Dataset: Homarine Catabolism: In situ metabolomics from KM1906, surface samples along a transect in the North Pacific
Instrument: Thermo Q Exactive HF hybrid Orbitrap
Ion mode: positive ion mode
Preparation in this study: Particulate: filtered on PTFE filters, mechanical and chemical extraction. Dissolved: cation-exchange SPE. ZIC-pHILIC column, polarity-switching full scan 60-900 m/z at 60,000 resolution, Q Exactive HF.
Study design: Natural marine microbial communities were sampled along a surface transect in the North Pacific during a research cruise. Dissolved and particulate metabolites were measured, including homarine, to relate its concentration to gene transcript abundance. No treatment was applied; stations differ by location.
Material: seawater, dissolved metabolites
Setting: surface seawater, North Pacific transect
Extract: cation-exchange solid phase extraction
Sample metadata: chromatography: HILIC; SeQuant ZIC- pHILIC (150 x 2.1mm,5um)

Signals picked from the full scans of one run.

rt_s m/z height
315 208.934 2.7e4
315 316.188 1.6e4
316 128.953 8.0e4
316 226.160 6.0e4
316 139.018 2.3e4
316 340.348 2.1e4
316 166.080 2.0e4
316 160.023 1.8e4
317 134.090 7.3e4
317 324.217 3.7e4
317 332.185 2.5e4
317 141.509 2.1e4
317 182.117 1.8e4
318 182.108 4.3e4
318 227.287 3.6e4
318 388.211 2.5e4
318 243.207 1.9e4
319 140.143 2.7e4
319 399.394 2.1e4
319 113.079 1.7e4
319 186.149 1.7e4
320 478.865 3.8e4
320 105.044 2.6e4
320 183.102 2.0e4
321 133.084 4.8e4
321 171.138 3.5e4
321 84.058 3.2e4
321 314.147 3.1e4
321 278.903 2.7e4
321 123.902 1.8e4
321 249.185 1.8e4
321 150.128 1.7e4
322 98.091 7.6e4
322 436.342 5.5e4
322 288.112 1.9e4
323 108.045 2.2e4
323 304.248 2.2e4
324 179.064 2.7e4
324 132.066 5.9e4
324 262.144 2.9e4
324 105.034 2.7e4
324 125.096 2.3e4
325 358.201 5.9e4
325 136.103 3.1e4
325 198.128 2.6e4
325 123.947 1.8e4
326 98.090 1.1e5
326 102.128 8.8e4
326 162.055 5.2e4
326 156.150 4.4e4
326 392.287 4.1e4
326 141.509 3.8e4
326 96.077 3.1e4
326 289.248 2.6e4
326 117.102 2.3e4
326 123.056 1.9e4
327 216.095 4.2e4
327 147.084 2.7e4
327 136.100 2.6e4
328 336.326 5.8e4
328 151.091 4.8e4
328 126.066 4.2e4
328 185.165 3.6e4
328 60.058 3.0e4
328 355.368 2.8e4
328 225.066 2.2e4
329 90.092 1.2e5
329 77.039 3.7e4
329 318.028 3.2e4
329 125.082 2.5e4
329 110.060 1.8e4
330 189.113 4.8e4
330 107.086 2.9e4
330 163.056 2.3e4
331 144.087 4.7e4
331 288.289 3.7e4
331 357.098 2.8e4
331 140.060 2.7e4
331 79.042 2.1e4
332 175.140 2.1e4
333 187.126 4.1e4
333 88.051 3.0e4
333 141.510 5.1e4
333 475.297 2.2e4
334 120.081 6.6e4
334 87.056 4.4e4
334 79.042 2.5e4
335 217.107 3.8e4
335 106.053 3.6e4
335 117.111 2.5e4
336 343.295 5.6e4
336 140.643 3.3e4
336 73.065 2.2e4
337 424.263 5.5e4
337 154.050 4.7e4
337 257.153 3.7e4
337 141.198 2.8e4
337 278.212 2.6e4
337 218.936 2.4e4
338 91.042 5.1e4
338 324.217 4.0e4
338 155.118 2.8e4
338 101.108 2.7e4
338 146.067 2.4e4
339 128.131 1.0e5
339 312.040 6.0e4
340 119.061 8.6e4
340 420.332 4.7e4
340 105.045 4.7e4
340 227.287 4.5e4
340 127.125 3.0e4
340 195.122 2.5e4
341 96.077 5.8e4
341 384.403 4.1e4
341 229.072 3.6e4
341 193.134 2.7e4
342 274.274 8.6e4
342 200.133 7.3e4
342 91.030 7.1e4
342 207.018 6.4e4
342 353.936 4.7e4
342 228.232 3.9e4
342 708.511 3.7e4
342 198.185 3.4e4
342 196.108 3.2e4
342 155.107 3.2e4
342 243.207 2.8e4
343 85.077 7.5e4
343 340.268 7.2e4
343 355.368 3.7e4
343 478.865 3.1e4
343 261.121 7.5e4
343 140.640 6.7e4
343 141.510 6.0e4
343 290.269 5.9e4
343 256.263 5.7e4
344 202.180 3.8e4
344 125.082 3.4e4
344 536.165 3.2e4
344 164.045 3.0e4
344 248.163 2.8e4
344 209.013 2.7e4
345 166.086 9.2e4
345 78.034 5.5e4
345 342.107 5.0e4
345 172.152 4.1e4
345 144.087 3.9e4
345 121.072 3.2e4
345 95.069 3.0e4
345 191.164 2.2e4
346 396.916 5.2e4
346 332.186 4.1e4
346 141.162 3.8e4
346 120.067 2.7e4
347 67.042 3.8e4
348 356.279 3.1e4
348 108.081 3.1e4
348 123.948 2.4e4
348 343.154 2.2e4
348 213.065 2.0e4
348 71.069 1.7e4
349 492.324 6.8e4
349 146.067 2.8e4
349 140.986 2.5e4
349 286.212 2.5e4
350 318.027 2.8e4
350 97.065 2.4e4
350 146.081 1.9e4
350 131.081 1.7e4
351 128.131 1.0e5
351 140.959 3.3e4
351 164.053 3.0e4
351 151.096 2.6e4
351 89.060 2.1e4
351 552.871 2.0e4
351 168.946 1.8e4
352 394.353 2.6e4
352 275.277 2.5e4
353 244.263 3.5e4
353 357.098 3.3e4
353 127.125 2.3e4
353 212.033 2.3e4
353 399.891 1.9e4
354 118.123 1.2e5
354 192.138 2.9e4
354 148.039 2.3e4
354 199.049 1.8e4
355 102.067 5.2e4
355 398.374 3.8e4
355 171.138 3.1e4
355 493.327 2.6e4
355 153.091 2.4e4
355 181.014 2.3e4
355 225.134 2.3e4
355 98.060 2.3e4
355 117.111 2.2e4
355 227.212 1.9e4
355 262.238 1.8e4
355 239.149 1.7e4
355 384.145 1.7e4
